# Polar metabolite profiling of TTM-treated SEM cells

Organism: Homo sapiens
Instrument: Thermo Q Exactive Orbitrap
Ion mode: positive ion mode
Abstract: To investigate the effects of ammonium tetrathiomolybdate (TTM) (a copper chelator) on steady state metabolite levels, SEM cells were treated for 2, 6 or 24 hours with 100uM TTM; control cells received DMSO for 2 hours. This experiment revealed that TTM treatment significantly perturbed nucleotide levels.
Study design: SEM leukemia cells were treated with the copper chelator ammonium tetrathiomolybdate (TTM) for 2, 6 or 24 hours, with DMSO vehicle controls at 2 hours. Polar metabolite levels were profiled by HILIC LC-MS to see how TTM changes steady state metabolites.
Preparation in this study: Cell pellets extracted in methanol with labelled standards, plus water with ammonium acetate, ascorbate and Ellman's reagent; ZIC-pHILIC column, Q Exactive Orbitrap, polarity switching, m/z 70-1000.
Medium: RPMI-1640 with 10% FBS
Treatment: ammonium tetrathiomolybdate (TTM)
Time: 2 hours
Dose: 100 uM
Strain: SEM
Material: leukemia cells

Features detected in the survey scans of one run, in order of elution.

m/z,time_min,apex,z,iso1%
428.952,3.59,3.5e5,-,-
245.066,3.59,2.4e5,-,-
172.074,3.59,2.2e5,-,-
262.202,3.59,2.0e5,-,-
176.082,3.59,1.6e5,-,-
154.070,3.59,1.4e5,-,-
187.080,3.59,1.3e5,-,-
534.277,3.59,1.3e5,-,-
368.265,3.59,1.2e5,-,-
412.937,3.61,3.7e5,-,-
171.085,3.61,2.6e5,-,-
283.093,3.61,2.3e5,-,-
258.081,3.61,1.9e5,-,-
384.296,3.61,1.6e5,-,-
308.280,3.61,1.2e5,-,-
342.213,3.61,1.0e5,-,-
229.119,3.63,2.8e5,-,-
337.103,3.63,1.2e5,-,-
132.102,3.63,9.9e4,-,-
354.250,3.67,1.2e5,-,-
441.273,3.67,1.0e5,-,-
138.075,3.67,9.3e4,-,-
268.105,3.69,4.5e5,-,-
184.097,3.69,1.4e5,-,-
313.104,3.69,1.3e5,-,-
116.107,3.69,1.2e5,-,-
146.082,3.71,1.1e5,-,-
197.074,3.71,1.1e5,-,-
302.088,3.71,1.0e5,-,-
185.084,3.73,5.2e5,-,-
84.064,3.73,1.3e5,-,-
305.269,3.73,1.0e5,-,-
208.109,3.73,1.0e5,-,-
192.066,3.73,7.9e4,-,-
193.002,3.75,4.3e5,-,-
247.167,3.75,1.2e5,-,-
223.072,3.75,1.1e5,-,-
207.018,3.77,6.0e5,-,-
209.013,3.77,3.0e5,-,-
891.896,3.77,1.8e5,-,-
140.082,3.77,1.4e5,-,-
226.160,3.77,1.2e5,-,-
402.234,3.77,1.1e5,-,-
364.343,3.77,1.0e5,-,-
232.118,3.77,9.7e4,-,-
222.077,3.77,9.3e4,-,-
185.086,3.78,4.0e5,-,-
180.087,3.78,1.6e5,-,-
254.103,3.78,1.3e5,-,-
112.095,3.78,1.2e5,-,-
240.143,3.78,1.0e5,-,-
74.060,3.80,2.4e5,-,-
191.068,3.80,2.3e5,-,-
358.369,3.80,1.3e5,-,-
251.047,3.80,1.3e5,-,-
274.275,3.80,1.2e5,-,-
181.061,3.80,1.1e5,-,-
830.908,3.80,9.8e4,-,-
614.485,3.80,8.3e4,-,-
871.945,3.82,1.6e5,-,-
256.176,3.82,1.6e5,-,-
468.390,3.82,1.4e5,-,-
328.103,3.82,1.3e5,-,-
512.417,3.82,1.2e5,-,-
193.061,3.82,1.1e5,-,-
294.228,3.82,1.0e5,-,-
210.093,3.82,9.4e4,-,-
211.181,3.82,8.4e4,-,-
790.561,3.84,1.1e5,-,-
843.950,3.86,2.3e5,-,-
414.044,3.86,1.4e5,-,-
157.134,3.86,1.2e5,-,-
142.087,3.86,9.9e4,-,-
354.286,3.88,1.1e5,-,-
101.060,3.88,9.7e4,-,-
295.093,3.88,9.6e4,-,-
96.064,3.88,9.0e4,-,-
109.053,3.90,1.3e5,-,-
113.068,3.94,2.1e5,-,-
118.065,3.94,1.1e5,-,-
744.556,3.94,1.1e5,-,-
281.140,3.94,1.1e5,-,-
365.208,3.94,9.2e4,-,-
314.087,3.96,2.7e5,-,-
403.307,3.96,1.4e5,-,-
435.940,3.96,1.0e5,-,-
358.114,3.96,8.9e4,-,-
139.051,3.98,5.8e5,-,-
134.118,3.98,3.2e5,-,-
158.101,3.98,2.7e5,-,-
730.576,3.98,9.8e4,-,-
166.050,3.98,7.8e4,-,-
80.050,4.00,1.1e5,-,-
166.098,4.00,9.7e4,-,-
374.109,4.00,9.1e4,-,-
121.040,4.00,9.1e4,-,-
220.082,4.01,5.4e5,-,-
136.062,4.01,2.1e5,-,-
241.100,4.01,2.0e5,-,-
192.160,4.01,1.9e5,-,-
223.072,4.01,1.1e5,-,-
393.288,4.01,1.1e5,-,-
205.086,4.01,1.1e5,-,-
322.296,4.01,1.0e5,-,-
342.213,4.01,9.7e4,-,-
203.103,4.01,9.3e4,-,-
747.610,4.01,9.2e4,-,-
87.092,4.01,9.1e4,-,-
754.576,4.01,9.0e4,-,-
198.113,4.01,8.5e4,-,-
159.077,4.01,8.4e4,-,-
144.079,4.03,7.6e5,-,-
175.080,4.03,4.1e5,-,-
228.098,4.03,2.0e5,-,-
319.285,4.03,1.2e5,-,-
318.119,4.03,1.1e5,-,-
291.254,4.03,1.0e5,-,-
238.093,4.05,1.6e5,-,-
253.082,4.05,1.1e5,-,-
537.168,4.05,9.9e4,-,-
154.087,4.05,9.5e4,-,-
420.319,4.05,8.4e4,-,-
216.101,4.07,7.9e4,-,-
143.088,4.09,7.4e5,-,-
198.096,4.09,1.2e5,-,-
759.574,4.09,1.0e5,-,-
143.076,4.11,7.0e5,-,-
143.077,4.11,6.8e5,-,-
221.060,4.11,1.5e5,-,-
368.265,4.11,8.1e4,-,-
200.092,4.15,7.3e5,-,-
217.082,4.15,2.7e5,-,-
194.093,4.15,1.3e5,-,-
181.061,4.15,7.7e4,-,-
294.114,4.17,2.6e5,-,-
187.072,4.17,2.5e5,-,-
143.092,4.17,1.7e5,-,-
210.134,4.17,1.5e5,-,-
476.006,4.17,8.1e4,-,-
137.060,4.17,7.4e4,-,-
112.040,4.19,3.8e5,-,-
262.093,4.19,2.6e5,-,-
399.084,4.19,1.3e5,-,-
444.382,4.19,9.2e4,-,-
158.166,4.19,8.4e4,-,-
158.191,4.21,4.2e5,-,-
259.045,4.21,1.6e5,-,-
290.124,4.21,7.7e4,-,-
122.060,4.24,5.2e5,-,-
212.104,4.24,1.1e5,-,-
242.158,4.24,9.3e4,-,-
191.082,4.28,3.3e5,-,-
817.936,4.28,1.8e5,-,-
164.082,4.28,1.4e5,-,-
428.952,4.28,1.1e5,-,-
774.638,4.28,1.1e5,-,-
174.096,4.30,2.1e5,-,-
112.095,4.30,1.1e5,-,-
332.098,4.30,9.1e4,-,-
84.064,4.30,8.8e4,-,-
460.239,4.30,8.8e4,-,-
265.083,4.30,8.1e4,-,-
291.253,4.30,7.5e4,-,-
241.155,4.32,5.7e5,-,-
217.155,4.32,1.6e5,-,-
247.082,4.32,9.1e4,-,-
199.181,4.34,1.0e5,-,-
282.098,4.34,1.0e5,-,-
180.103,4.34,7.6e4,-,-
157.061,4.40,6.9e5,-,-
221.122,4.40,5.2e5,-,-
357.130,4.40,2.8e5,-,-
442.039,4.40,2.6e5,-,-
243.062,4.40,1.4e5,-,-
112.059,4.40,1.1e5,-,-
296.077,4.40,8.5e4,-,-
229.155,4.42,1.3e5,-,-
279.181,4.42,9.0e4,-,-
123.081,4.42,8.7e4,-,-
312.109,4.42,8.1e4,-,-
117.066,4.44,1.3e5,-,-
344.229,4.46,7.4e4,-,-
89.997,4.48,7.2e5,-,-
328.140,4.48,4.1e5,-,-
246.117,4.48,1.9e5,-,-
810.058,4.48,1.7e5,-,-
310.129,4.48,1.7e5,-,-
240.143,4.48,8.8e4,-,-
271.110,4.48,8.7e4,-,-
89.996,4.49,5.6e5,-,-
182.045,4.49,3.7e5,-,-
202.085,4.49,1.8e5,-,-
150.027,4.49,1.0e5,-,-
257.150,4.49,8.6e4,-,-
142.087,4.49,8.5e4,-,-
201.097,4.51,1.3e5,-,-
251.047,4.51,9.6e4,-,-
270.117,4.53,3.8e5,-,-
136.063,4.53,1.1e5,-,-
136.040,4.53,8.7e4,-,-
